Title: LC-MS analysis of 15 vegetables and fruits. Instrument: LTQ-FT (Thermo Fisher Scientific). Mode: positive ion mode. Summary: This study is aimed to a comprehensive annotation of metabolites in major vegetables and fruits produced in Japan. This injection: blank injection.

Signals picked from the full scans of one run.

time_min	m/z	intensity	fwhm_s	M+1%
5.03	963.529	8.1e3	6	-
5.03	409.185	8.0e3	9	-
5.03	920.638	7.9e3	9	-
5.03	960.955	7.9e3	6	-
5.03	1353.986	7.8e3	6	-
5.03	1129.400	7.6e3	9	-
5.03	678.296	7.4e3	6	-
5.03	842.107	7.0e3	6	-
5.03	671.543	6.5e3	9	-
5.03	609.530	6.4e3	9	-
5.03	516.972	5.8e3	6	-
5.03	690.449	5.7e3	6	-
5.03	743.996	5.7e3	9	-
5.03	673.848	5.7e3	9	-
5.03	957.121	5.5e3	6	-
5.03	356.383	5.1e3	13	-
5.03	612.992	5.1e3	11	-
5.03	613.742	5.1e3	11	-
5.03	526.108	5.0e3	6	-
5.03	676.595	4.7e3	9	-
5.03	675.542	4.6e3	6	-
5.03	671.126	4.4e3	13	-
5.03	480.356	4.3e3	16	-
5.03	615.440	4.2e3	21	-
5.03	526.067	4.2e3	9	-
5.03	409.194	3.7e3	27	-
5.03	480.326	3.5e3	9	-
5.03	676.171	3.4e3	21	-
5.03	649.844	3.2e3	16	-
5.03	581.443	3.2e3	23	-
5.07	552.403	8.1e3	13	-
5.07	966.117	7.9e3	9	-
5.07	649.884	6.8e3	16	-
5.07	561.194	6.6e3	9	-
5.07	441.920	6.5e3	13	-
5.07	690.501	6.5e3	14	-
5.07	441.925	6.5e3	7	-
5.07	526.085	6.4e3	18	-
5.07	674.903	6.3e3	9	-
5.07	1343.875	6.1e3	6	-
